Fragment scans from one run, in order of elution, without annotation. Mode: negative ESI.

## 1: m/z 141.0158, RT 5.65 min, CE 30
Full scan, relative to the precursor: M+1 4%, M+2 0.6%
strong [10-100%]: 76.279, 96.303, 141.019

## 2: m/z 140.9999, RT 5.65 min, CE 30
strong [10-100%]: 78.976, 86.900

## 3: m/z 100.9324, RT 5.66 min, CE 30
strong [10-100%]: 99.925, 100.932
weak [0-10%]: 99.660

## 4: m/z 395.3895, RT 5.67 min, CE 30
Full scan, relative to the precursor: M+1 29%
strong [10-100%]: 395.390
weak [0-10%]: 98.845, 98.852, 212.705, 212.731

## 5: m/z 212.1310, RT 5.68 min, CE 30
strong [10-100%]: 92.049, 136.043, 141.000, 146.096, 148.112, 156.012

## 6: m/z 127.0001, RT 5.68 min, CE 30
strong [10-100%]: 117.245, 120.919

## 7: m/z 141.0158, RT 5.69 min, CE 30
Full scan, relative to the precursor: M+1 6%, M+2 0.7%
strong [10-100%]: 73.284, 116.742, 125.164

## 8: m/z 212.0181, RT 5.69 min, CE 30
strong [10-100%]: 92.049, 136.043, 141.000, 146.096, 148.112, 156.011
weak [0-10%]: 134.027, 212.015

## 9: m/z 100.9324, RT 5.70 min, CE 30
strong [10-100%]: 99.925, 100.932

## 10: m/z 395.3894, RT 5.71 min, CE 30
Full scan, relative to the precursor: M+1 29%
strong [10-100%]: 395.389
weak [0-10%]: 98.844, 98.853

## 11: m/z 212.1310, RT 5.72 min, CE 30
strong [10-100%]: 92.049, 136.043, 141.000, 146.096, 148.112, 156.011

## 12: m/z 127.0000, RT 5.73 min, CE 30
strong [10-100%]: 70.714, 75.848, 122.771

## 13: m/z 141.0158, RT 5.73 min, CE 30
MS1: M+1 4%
strong [10-100%]: 71.995, 96.016, 141.020

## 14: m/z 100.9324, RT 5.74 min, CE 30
strong [10-100%]: 100.932
weak [0-10%]: 90.230

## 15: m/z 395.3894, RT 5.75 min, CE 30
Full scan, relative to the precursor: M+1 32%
strong [10-100%]: 395.390
weak [0-10%]: 98.844, 98.852

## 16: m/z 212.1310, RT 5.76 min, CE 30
strong [10-100%]: 92.049, 136.043, 141.001, 146.097, 148.112, 156.012
weak [0-10%]: 134.027

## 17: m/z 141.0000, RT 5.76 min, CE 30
strong [10-100%]: 110.114

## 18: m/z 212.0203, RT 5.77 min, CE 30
strong [10-100%]: 92.049, 136.043, 141.000, 146.096, 148.112, 156.011
weak [0-10%]: 134.027

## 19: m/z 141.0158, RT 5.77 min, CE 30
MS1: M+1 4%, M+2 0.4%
strong [10-100%]: 72.448, 83.169, 83.876, 94.760, 128.800, 141.020

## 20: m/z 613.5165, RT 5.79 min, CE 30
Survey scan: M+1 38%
strong [10-100%]: 86.621, 220.619, 481.301, 553.531

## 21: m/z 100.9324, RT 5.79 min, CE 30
strong [10-100%]: 100.932
weak [0-10%]: 77.382

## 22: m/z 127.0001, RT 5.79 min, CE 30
strong [10-100%]: 76.088, 86.107, 100.034, 104.004, 104.985, 112.119, 119.899

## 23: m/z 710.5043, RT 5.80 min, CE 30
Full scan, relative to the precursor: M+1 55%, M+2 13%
strong [10-100%]: 100.932, 115.920, 158.975
weak [0-10%]: 99.924

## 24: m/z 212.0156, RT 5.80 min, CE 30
strong [10-100%]: 92.049, 136.043, 141.000, 146.096, 148.112, 156.012
weak [0-10%]: 134.027

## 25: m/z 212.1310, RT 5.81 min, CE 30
strong [10-100%]: 92.049, 136.043, 141.000, 146.097, 148.112, 156.012

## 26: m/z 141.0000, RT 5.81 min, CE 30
strong [10-100%]: 114.009

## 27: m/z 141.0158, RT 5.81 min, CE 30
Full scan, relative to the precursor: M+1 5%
strong [10-100%]: 103.945, 114.009

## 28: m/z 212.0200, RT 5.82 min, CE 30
strong [10-100%]: 92.049, 136.043, 141.001, 146.096, 148.112, 156.011
weak [0-10%]: 134.027

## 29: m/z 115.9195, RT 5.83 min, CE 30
strong [10-100%]: 89.013, 99.925, 115.919
weak [0-10%]: 97.096

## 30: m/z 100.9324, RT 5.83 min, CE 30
strong [10-100%]: 99.925, 100.932

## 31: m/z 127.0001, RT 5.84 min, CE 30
strong [10-100%]: 78.985, 80.572

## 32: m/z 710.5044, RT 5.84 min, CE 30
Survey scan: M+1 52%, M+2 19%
strong [10-100%]: 100.932, 115.920, 158.975

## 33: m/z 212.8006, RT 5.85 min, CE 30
strong [10-100%]: 92.049, 93.053, 136.042, 141.000, 142.004, 147.100, 149.116, 157.015
weak [0-10%]: 137.046, 148.112, 156.012

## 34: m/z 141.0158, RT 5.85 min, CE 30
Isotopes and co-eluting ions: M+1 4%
strong [10-100%]: 114.008, 141.019

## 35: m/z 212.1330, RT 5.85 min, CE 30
strong [10-100%]: 92.049, 136.043, 141.000, 146.097, 148.112, 156.012
weak [0-10%]: 134.027

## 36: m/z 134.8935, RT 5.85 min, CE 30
strong [10-100%]: 134.894
weak [0-10%]: 134.864

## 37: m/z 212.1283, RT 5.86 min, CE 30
strong [10-100%]: 92.049, 136.043, 141.000, 146.097, 148.112, 156.011
weak [0-10%]: 134.027

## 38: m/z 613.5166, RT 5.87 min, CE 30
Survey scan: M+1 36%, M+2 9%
strong [10-100%]: 95.937, 146.103, 161.192, 195.783, 247.107, 295.285, 304.235, 439.738, 480.296, 481.299, 553.533

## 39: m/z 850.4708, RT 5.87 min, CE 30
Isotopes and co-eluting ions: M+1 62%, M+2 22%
strong [10-100%]: 78.958, 141.959, 179.891, 196.894, 267.270, 303.233, 305.249, 403.263, 530.236, 790.430, 832.461, 850.471
weak [0-10%]: 99.925, 115.919, 163.897, 178.882, 181.907, 197.159, 205.224, 259.248, 283.265, 314.220, 380.285, 421.273, 483.124, 487.200, 768.557, 823.663

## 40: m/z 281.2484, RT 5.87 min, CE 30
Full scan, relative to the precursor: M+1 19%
strong [10-100%]: 281.249
weak [0-10%]: 93.883

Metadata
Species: Homo sapiens
Acquired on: Thermo Q Exactive HF hybrid Orbitrap
Study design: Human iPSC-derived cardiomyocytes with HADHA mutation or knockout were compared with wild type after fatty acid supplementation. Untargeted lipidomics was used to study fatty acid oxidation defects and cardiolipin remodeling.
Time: 6 days
Mass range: lowmz
Material: iPSC-derived cardiomyocytes
Treatment: fatty acid supplementation
Genotype: HADHA knockout
Method: reversed phase C18, negative mode
Project: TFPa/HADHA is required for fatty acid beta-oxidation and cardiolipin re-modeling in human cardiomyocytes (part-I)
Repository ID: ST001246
